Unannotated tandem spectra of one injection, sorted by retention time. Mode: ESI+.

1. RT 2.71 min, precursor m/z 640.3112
mz,intensity
184.0673,6
337.0325,11
338.0291,11
339.0275,10
395.0810,15
471.1313,10
472.1124,6
526.1957,6
527.1856,31
528.1920,51
582.2550,10
583.2499,108
584.2527,280
623.3168,37
640.3146,999

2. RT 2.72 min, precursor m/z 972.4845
mz,intensity
525.1841,12
581.2427,112
582.2502,13
637.3058,999
638.3119,97
654.3329,411
655.3337,25
972.4841,350

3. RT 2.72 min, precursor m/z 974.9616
mz,intensity
581.2440,104
637.3062,999
638.3080,97
639.3179,44
640.3135,16
654.3297,271
655.3372,37
656.3589,11
658.3428,10
659.2873,667
660.2909,66
966.4489,32
966.4774,11
966.9476,17
974.9606,952

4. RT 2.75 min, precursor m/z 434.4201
mz,intensity
88.1126,999
119.0816,55
133.0628,38
211.0766,56
261.9703,49
283.1437,41
349.2013,212
353.3237,76
378.0839,55
378.1041,43
381.3130,48
393.2176,75
399.3309,89
417.2023,123
417.2260,101
417.2501,52
417.3299,115
434.4261,906

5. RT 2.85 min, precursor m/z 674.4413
mz,intensity
143.1166,7
144.1111,5
184.0725,141
433.1556,8
554.2361,5
555.1595,9
557.1699,11
614.1812,330
614.3142,8
616.1754,355
632.1465,5
639.4718,5
657.5066,5
674.4386,999

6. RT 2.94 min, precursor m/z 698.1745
mz,intensity
521.1384,94
594.1685,153
636.1726,11
638.1580,999
638.3094,39
656.1691,108
698.1829,602

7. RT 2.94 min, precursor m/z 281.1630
mz,intensity
57.0706,10
84.0841,15
121.0284,42
122.0301,46
123.0348,32
149.0221,535
150.0250,857
150.1079,12
151.0274,999
198.1236,17
203.0537,14
205.0811,23
206.0870,65
207.0888,163
281.1642,242

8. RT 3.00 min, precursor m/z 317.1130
mz,intensity
59.0625,14
88.1129,5
98.9720,8
102.1232,6
128.9515,55
146.0807,5
210.9887,6
214.9567,8
216.9510,13
256.9660,116
258.2534,12
263.2343,7
282.2411,10
298.8697,7
299.1797,17
300.2231,17
317.1151,999

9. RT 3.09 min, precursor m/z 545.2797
mz,intensity
144.9440,17
165.0285,22
183.0413,120
229.0012,267
379.1052,103
435.1697,999
545.2822,482

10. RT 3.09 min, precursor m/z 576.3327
mz,intensity
119.0838,263
133.0648,72
149.0228,63
150.0246,59
184.0731,50
206.0925,53
263.1264,107
279.1603,96
280.1611,176
281.1687,91
307.1252,78
397.1827,51
397.2121,101
411.1922,32
517.3194,55
531.2739,999
559.3083,30
576.3347,908

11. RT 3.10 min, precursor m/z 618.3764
mz,intensity
88.1116,398
119.0843,17
161.1380,11
263.1416,9
397.1960,13
499.1421,16
500.1622,18
531.2635,12
531.2891,32
545.1800,17
545.2640,10
557.1350,24
558.1624,31
559.1722,171
609.9041,11
616.2280,52
618.3786,999

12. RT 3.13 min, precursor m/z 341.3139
mz,intensity
59.0622,684
85.0651,87
91.0532,42
152.0615,130
165.0689,83
167.0873,81
214.9545,52
215.0299,56
228.0914,55
229.0381,131
247.0464,40
265.0640,67
296.2945,49
296.9526,54
301.1407,867
323.2218,217
323.2863,54
341.3099,999

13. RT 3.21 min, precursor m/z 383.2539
mz,intensity
301.1414,66
323.2256,999
324.2259,21
341.2365,52
383.2543,517

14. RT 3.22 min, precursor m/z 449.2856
mz,intensity
59.0618,165
104.9925,78
307.2427,33
307.2639,12
315.2240,56
366.1156,18
367.2829,999
389.2637,251
393.0615,10
407.2743,12
449.2868,589

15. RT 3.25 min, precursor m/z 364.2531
mz,intensity
57.0749,16
95.0863,12
253.2556,44
254.2570,39
255.2610,89
281.1626,13
322.2043,11
322.2265,12
323.2252,999
327.2858,46
328.2283,15
328.2944,47
329.2942,639
341.2379,39
346.2193,15
346.3058,43
347.3062,468
364.2528,82

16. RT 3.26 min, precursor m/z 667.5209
mz,intensity
309.2090,132
323.2254,143
383.2492,41
607.4967,138
667.5208,999

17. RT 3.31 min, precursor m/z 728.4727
mz,intensity
184.0731,15
301.1444,10
309.2122,34
310.2104,17
383.2451,12
384.2637,13
443.2675,54
444.2738,50
523.4440,13
545.4183,102
574.3902,12
575.4067,12
608.5090,21
667.5179,23
668.5259,378
669.4145,146
684.4225,11
728.4826,999

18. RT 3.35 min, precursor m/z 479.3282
mz,intensity
59.0618,230
88.1120,636
89.1150,140
149.0208,15
201.1146,13
217.1231,13
329.2438,11
372.0975,16
391.2800,26
397.2409,27
419.2542,23
443.2605,27
443.3572,19
443.3792,21
461.3349,13
461.3766,99
462.3622,26
479.3255,999

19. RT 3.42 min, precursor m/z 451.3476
mz,intensity
59.0621,267
60.0641,50
60.0803,17
103.0839,7
109.1026,11
149.0272,19
171.1359,10
173.0808,76
184.0718,7
301.1379,19
349.2359,64
350.2464,140
393.2302,15
410.2748,10
433.2654,15
433.3917,15
434.3972,8
451.3463,999

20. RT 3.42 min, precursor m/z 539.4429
mz,intensity
59.0619,192
62.9841,25
105.0282,68
184.0766,21
261.1085,137
261.1222,42
283.0473,21
388.2569,42
413.2515,44
453.2699,39
479.2097,100
479.2688,33
481.2654,20
495.3025,145
521.4030,35
522.1299,21
522.4218,28
539.4468,999

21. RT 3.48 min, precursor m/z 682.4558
mz,intensity
59.0627,92
119.0848,65
133.0658,74
237.1636,72
307.1182,18
411.1666,45
441.2025,62
531.2728,123
545.2487,45
600.4089,65
608.2532,72
622.1765,71
622.2085,33
637.3247,114
637.3641,22
665.3537,293
665.5206,68
682.4587,999

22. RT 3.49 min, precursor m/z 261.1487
mz,intensity
98.9742,999
99.9727,84
99.9813,167
140.0000,371
158.9948,448
159.0304,158
159.9971,370
201.0261,59
201.0640,178
226.1536,63
242.9495,130

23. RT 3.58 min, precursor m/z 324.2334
mz,intensity
69.0706,20
83.0867,10
112.0759,116
123.1153,30
146.0623,92
149.0228,139
179.1781,13
205.0853,61
223.1085,19
241.1077,16
279.0927,35
279.1553,127
282.9781,12
289.1577,24
289.2122,12
307.1794,18
307.2487,15
324.2333,999

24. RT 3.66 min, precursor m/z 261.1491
mz,intensity
98.9764,999
99.9769,690
140.0073,87
141.0024,261
144.9215,59
158.9917,484
159.0286,62
159.9993,247
160.0377,185
198.1092,69
201.0582,69
220.0612,217
226.1802,294

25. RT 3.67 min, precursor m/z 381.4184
mz,intensity
102.1270,105
103.0908,9
103.1303,38
149.0268,7
213.2340,26
260.9590,6
381.4207,999

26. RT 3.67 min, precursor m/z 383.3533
mz,intensity
57.0702,18
67.0546,24
81.0689,49
88.1092,14
109.0999,314
127.1103,71
130.9351,17
145.1042,15
301.1400,999
323.2250,51
365.3273,30
365.3461,69

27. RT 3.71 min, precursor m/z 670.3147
mz,intensity
329.1041,12
409.0549,18
541.1601,69
597.2203,212
653.2831,999
670.3104,220

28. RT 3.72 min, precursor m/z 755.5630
mz,intensity
126.0198,40
208.0617,10
319.2395,12
337.2495,50
355.2644,57
462.2655,260
480.2773,999
498.2887,532
720.5227,13
738.5305,450
755.5595,538

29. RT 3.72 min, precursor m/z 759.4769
mz,intensity
88.1140,25
184.0691,51
203.1453,32
217.1548,52
219.1716,358
266.9744,65
346.1812,42
369.1886,34
468.2137,144
501.3028,28
524.2739,362
616.1802,44
630.2967,44
630.3235,25
686.3851,26
742.4214,41
742.4468,72
759.4715,999

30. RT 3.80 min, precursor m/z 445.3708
mz,intensity
59.0647,86
69.0719,69
111.1193,95
147.0168,104
165.0298,66
167.0716,479
185.1168,69
223.0510,82
231.1332,207
296.9836,76
305.0272,108
361.0834,134
361.1043,81
417.1598,221
417.1755,61
427.3601,541
428.3832,66
445.3713,999

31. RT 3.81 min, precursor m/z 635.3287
mz,intensity
163.1096,24
215.1412,8
219.1679,8
219.1778,23
241.1964,18
271.2067,18
279.1118,12
297.1216,10
361.1024,30
413.2802,9
467.1349,79
500.1678,11
523.1973,138
579.2599,208
618.1447,8
618.1796,62
618.4315,18
635.3278,999

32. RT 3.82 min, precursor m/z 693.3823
mz,intensity
59.0623,48
301.1433,234
302.1453,377
303.1460,133
347.2414,18
413.2671,587
413.9621,15
414.2718,906
415.2731,999
591.1497,36
631.1849,33
633.1719,150
633.3270,15
691.1736,31

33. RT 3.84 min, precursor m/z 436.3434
mz,intensity
71.0857,11
88.1132,12
113.1326,18
149.0218,346
167.0334,66
217.0538,13
261.0411,25
261.1472,31
268.9736,10
279.0497,11
279.1570,69
349.3161,10
377.1253,79
391.2837,450
395.0980,17
419.3079,26
419.3648,18
436.3423,999

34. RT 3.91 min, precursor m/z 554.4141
mz,intensity
59.0628,184
111.0458,36
129.0535,102
147.0667,66
207.0363,18
223.0688,17
239.2376,104
257.2556,17
371.0886,28
371.1034,24
385.2971,817
403.3051,976
413.2694,58
496.3800,19
519.3616,87
519.3885,20
519.5037,31
537.3798,999

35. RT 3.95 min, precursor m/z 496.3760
mz,intensity
62.0619,11
104.1070,13
153.0554,9
173.0205,6
184.0715,70
301.1423,12
302.1529,9
355.3594,17
413.2632,29
414.2696,309
419.3528,41
435.3265,7
453.3338,91
461.3653,74
478.2274,10
478.3659,119
479.3925,11
496.3705,999

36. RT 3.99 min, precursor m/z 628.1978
mz,intensity
73.0472,17
207.0325,48
223.0627,233
241.0739,34
266.9985,162
281.0517,163
297.0822,83
341.0161,136
355.0701,797
371.1015,999
389.1109,22
429.0898,144
439.3437,16
445.1200,288
593.1582,81
611.1812,56
611.2941,41
628.1981,952

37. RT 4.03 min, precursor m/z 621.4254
mz,intensity
59.0623,49
149.0256,54
150.0257,24
205.0934,36
231.0929,21
231.1851,21
279.1615,105
280.1584,92
413.2652,258
413.2922,25
526.2234,65
556.2751,39
561.2078,26
561.3632,39
604.3114,34
604.3947,60
619.4738,28
621.4254,999

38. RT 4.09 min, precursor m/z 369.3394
mz,intensity
59.0632,80
85.0672,164
88.1132,69
93.0721,34
95.0927,69
111.1153,28
128.9474,80
164.9539,391
192.9622,37
247.2509,111
262.9272,43
266.9818,999
285.2696,30
301.1395,395
310.3155,46
324.3271,214
327.0747,48
327.2930,80

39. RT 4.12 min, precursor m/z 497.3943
mz,intensity
59.0621,336
184.0722,145
314.2650,65
377.1292,132
414.2595,124
415.2690,527
415.2915,134
420.3372,75
420.3601,115
437.3250,76
453.2523,354
462.3997,78
479.3260,122
479.3618,144
480.2809,271
480.3737,64
480.3952,64
497.3936,999

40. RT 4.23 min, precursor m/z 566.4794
mz,intensity
88.1124,221
147.1154,12
161.1329,11
243.2094,10
311.3069,12
369.3504,390
391.2863,9
415.2968,18
419.3502,13
461.3646,9
479.3707,32
507.2462,9
548.3810,12
549.3389,10
549.3610,21
549.4526,16
564.6613,9
566.4764,999

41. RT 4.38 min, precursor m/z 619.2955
mz,intensity
59.0652,11
117.0107,15
305.0952,13
328.2588,5
417.2321,12
450.9189,6
473.2734,10
499.3238,13
514.9437,10
533.2262,14
559.0474,31
559.1893,10
560.1657,91
563.2378,30
575.1636,7
575.3260,30
589.2826,121
619.2947,999

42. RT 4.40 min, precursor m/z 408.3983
mz,intensity
57.0720,18
71.0863,30
113.1321,31
121.0269,13
149.0226,999
167.0331,160
261.1480,38
279.1589,118
391.2847,608
408.3926,16

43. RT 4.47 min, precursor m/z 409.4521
mz,intensity
57.0726,19
59.0629,11
71.0857,31
113.1305,27
114.1372,12
121.0280,18
149.0228,883
150.0255,469
167.0336,143
168.0369,61
241.2670,10
261.1481,15
262.1530,41
279.1597,50
280.1629,99
391.2782,14
392.2867,909
409.4521,999

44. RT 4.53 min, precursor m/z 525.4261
mz,intensity
59.0620,172
104.1055,40
184.0717,169
301.1450,31
321.1873,34
381.3365,58
387.3307,34
413.2712,38
419.3500,26
430.3769,44
479.3866,53
484.3605,27
490.2090,43
490.4037,121
507.3687,186
508.3765,42
508.4417,28
525.4332,999

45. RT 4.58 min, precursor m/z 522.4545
mz,intensity
88.1118,366
132.1136,34
132.1364,96
151.0744,25
165.0893,51
184.0713,45
184.0777,21
226.2194,24
360.3174,46
381.3477,19
427.3585,103
445.3639,504
487.3780,999
505.3344,24
505.3791,69
505.4115,18
505.4794,29
522.4507,604

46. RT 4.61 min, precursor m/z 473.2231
mz,intensity
57.0717,12
117.0099,22
129.0085,10
147.0195,143
147.1158,39
159.0201,20
165.0297,63
210.9900,44
215.0820,15
225.0667,14
229.0015,61
287.0238,10
305.0330,72
361.0977,149
361.1936,17
387.1494,16
417.1595,999
473.2220,476

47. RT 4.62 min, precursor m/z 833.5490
mz,intensity
217.1586,18
219.1742,64
362.1687,16
417.1601,145
486.2270,29
498.2249,16
524.2696,27
562.3263,21
592.2625,124
648.3268,72
704.3877,81
742.4398,29
760.4390,20
770.5057,17
798.4889,16
798.5178,27
816.5291,15
833.5422,999

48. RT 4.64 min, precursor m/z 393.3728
mz,intensity
57.0730,36
67.0563,33
71.0862,47
109.1004,191
113.1328,46
115.0879,26
121.0267,26
149.0228,999
150.0258,982
151.0282,554
167.0349,112
168.0377,117
169.0384,135
263.1599,31
267.2672,43
280.1624,107
281.1644,139
393.3739,255

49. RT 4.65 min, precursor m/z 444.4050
mz,intensity
88.1128,18
95.0900,11
101.0577,20
156.1423,28
174.1451,70
185.1145,96
267.2643,18
297.2441,14
311.2961,149
386.3109,11
403.2978,59
409.3419,23
409.3657,11
409.3819,37
427.2840,26
427.3475,67
427.3805,174
444.4091,999

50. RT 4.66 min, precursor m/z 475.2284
mz,intensity
147.0192,61
147.1153,16
148.0238,33
149.0258,24
165.0315,16
210.9931,19
229.0015,20
231.0084,18
306.0415,24
307.0433,22
362.1029,59
363.1025,56
363.1978,18
417.1637,32
418.1606,307
419.1664,999
419.2653,14
475.2284,707

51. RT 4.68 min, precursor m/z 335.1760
mz,intensity
57.0767,78
128.9453,117
149.0200,351
155.0935,77
159.0786,200
175.0289,163
183.1083,83
213.1581,240
215.1447,340
223.0513,430
227.0859,124
243.1747,364
256.1889,132
256.9707,313
265.1473,201
271.2016,999
279.1158,964
283.1456,450

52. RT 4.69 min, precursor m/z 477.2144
mz,intensity
57.0730,17
147.1167,15
159.0817,23
193.0395,20
205.0411,16
213.1638,35
215.1420,93
223.0509,138
241.0623,15
243.1736,35
271.2058,170
279.1159,253
305.0334,140
335.1785,511
343.0834,15
361.0973,382
417.1607,999
477.2188,74

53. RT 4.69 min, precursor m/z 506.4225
mz,intensity
88.1125,539
116.1452,53
171.1399,67
227.2003,357
277.2106,68
321.0260,161
321.1186,46
377.0855,408
377.1051,229
411.3591,62
433.1572,505
433.2591,138
489.2099,508
489.2407,135
489.3094,158
489.4098,251
489.4317,90
506.4247,999

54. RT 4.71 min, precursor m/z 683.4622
mz,intensity
279.1175,12
280.1159,12
335.1768,17
336.1819,25
337.1862,16
453.1214,12
454.1346,16
455.1260,22
509.1885,27
510.1913,89
511.1912,143
566.2482,76
567.2519,205
621.3131,42
622.3132,209
623.3190,999
624.3151,15
643.2958,23

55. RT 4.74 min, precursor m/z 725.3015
mz,intensity
102.1273,14
622.3156,23
623.3203,39
624.3195,67
643.2925,999
684.2306,45
725.2924,480

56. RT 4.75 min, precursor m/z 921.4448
mz,intensity
301.1400,167
643.2930,999
921.4469,659

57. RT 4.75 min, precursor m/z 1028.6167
mz,intensity
335.1764,11
391.2842,26
407.3552,10
509.1848,34
565.2450,77
621.3108,999
638.3372,471
1028.6140,238

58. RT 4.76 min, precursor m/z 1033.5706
mz,intensity
413.2660,369
621.3136,8
643.2927,725
1033.5709,999

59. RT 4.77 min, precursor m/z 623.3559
mz,intensity
223.0516,136
224.0554,116
271.2057,70
272.2090,98
273.2134,70
279.1149,106
280.1176,143
281.1216,74
335.1779,91
336.1816,148
337.1850,123
454.1276,167
455.1305,260
509.1875,91
510.1902,534
511.1931,999
566.2529,230
567.2557,848

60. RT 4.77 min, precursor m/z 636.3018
mz,intensity
219.1750,102
349.2529,129
509.1967,310
565.2469,55
619.2890,999
619.3262,400
619.4666,171
621.3005,727
621.3161,257
621.3447,229

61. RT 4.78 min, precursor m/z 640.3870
mz,intensity
223.0516,33
224.0555,26
271.2067,24
272.2094,32
279.1149,34
280.1180,39
335.1785,35
336.1814,55
337.1850,44
454.1283,62
455.1307,73
509.1873,36
510.1905,175
511.1928,244
566.2539,102
567.2560,301
622.3170,98
623.3184,999

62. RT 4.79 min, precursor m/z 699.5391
mz,intensity
124.9991,7
184.0725,310
335.1740,7
509.1864,18
565.2582,8
579.5347,19
595.1993,7
601.5197,28
621.3146,120
639.1550,26
639.1912,10
640.3105,10
640.3663,6
681.5332,17
682.3549,7
697.2897,6
697.3118,8
699.5433,999

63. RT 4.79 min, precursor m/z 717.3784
mz,intensity
56.0559,7
97.0756,235
184.0715,75
498.4698,6
557.1689,9
565.2419,6
615.1671,10
616.1870,109
616.2182,6
621.3166,36
622.3020,39
639.3462,7
639.3962,7
717.3780,999

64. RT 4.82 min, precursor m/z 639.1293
mz,intensity
223.0517,52
224.0551,29
271.2058,45
272.2093,52
279.1147,62
280.1182,49
335.1777,76
336.1811,88
453.1234,75
454.1270,93
509.1855,181
510.1888,244
565.2489,110
566.2513,332
620.3337,24
621.3114,141
622.3137,999
623.9509,26

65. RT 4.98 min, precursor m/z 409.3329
mz,intensity
57.0718,30
71.0865,51
113.1319,33
149.0222,999
150.0260,441
151.0742,48
165.0894,52
167.0324,133
168.0363,75
177.0904,48
262.1493,32
279.1602,57
280.1624,92
307.2253,28
321.2445,29
391.3160,44
392.2883,978
409.3315,548

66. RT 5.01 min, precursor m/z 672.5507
mz,intensity
253.1927,20
271.2077,13
307.2427,26
325.2521,17
335.2362,41
353.2473,121
371.2587,127
389.2696,152
394.3017,13
396.2889,17
414.3033,53
432.3109,167
627.4135,14
637.5192,15
655.3942,8
655.4834,15
655.5293,20
672.5571,999

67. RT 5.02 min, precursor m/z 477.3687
mz,intensity
59.0611,270
87.0865,18
156.0712,42
168.0042,12
207.2158,28
213.1362,21
235.1326,22
305.0263,17
311.0830,34
335.1742,26
361.1035,68
373.3240,28
417.1576,34
417.3411,29
445.3808,91
459.3756,31
459.4391,10
477.3734,999

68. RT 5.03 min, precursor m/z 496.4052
mz,intensity
121.1014,104
153.0567,99
155.0718,96
177.1668,77
184.0699,131
317.3127,106
317.3269,162
335.3316,477
353.3421,178
413.2711,91
414.2723,999
419.3549,639
420.3629,418
455.3104,837
461.3597,95
461.3933,96
479.3627,236
479.3936,119

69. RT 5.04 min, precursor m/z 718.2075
mz,intensity
184.0722,161
185.0748,18
616.1777,999
617.1906,31
700.5460,10
718.2010,212

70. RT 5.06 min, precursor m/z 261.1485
mz,intensity
98.9725,999
141.0047,247
159.0313,349
159.9894,88
160.0019,263
178.9604,278
201.0611,393
226.1780,208
244.1301,216
261.1460,336

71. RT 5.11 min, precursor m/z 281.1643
mz,intensity
57.0705,14
94.0359,14
121.0278,49
122.0304,49
123.0316,39
127.0884,13
149.0219,658
150.0253,850
151.0275,999
203.0500,16
205.0817,36
206.0903,109
207.0918,199
263.1570,23
281.1657,233

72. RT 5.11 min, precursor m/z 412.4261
mz,intensity
59.0620,592
88.1093,123
100.1175,166
101.0631,95
101.1043,95
116.1064,77
189.0113,65
297.3120,41
301.1487,82
359.3616,135
377.3709,46
395.1069,94
395.3642,732
395.3983,307
412.4249,999

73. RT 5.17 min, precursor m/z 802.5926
mz,intensity
184.0718,384
185.0744,12
591.5682,15
742.4875,14
784.5840,999
785.4122,15
800.0234,13

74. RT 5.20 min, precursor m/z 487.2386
mz,intensity
97.0751,24
147.0189,95
147.1151,20
165.0272,33
209.0766,11
210.9882,18
225.0647,12
228.9993,32
305.0323,28
361.0973,84
417.1584,999
427.3510,26
445.3631,47
487.2356,566

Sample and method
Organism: Mus musculus
Study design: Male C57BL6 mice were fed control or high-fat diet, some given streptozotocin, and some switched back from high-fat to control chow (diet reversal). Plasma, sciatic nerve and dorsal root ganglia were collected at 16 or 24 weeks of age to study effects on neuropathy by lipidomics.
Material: plasma
Time: 24 weeks of age
Treatment: high-fat diet plus streptozotocin
Strain: C57BL/6
Data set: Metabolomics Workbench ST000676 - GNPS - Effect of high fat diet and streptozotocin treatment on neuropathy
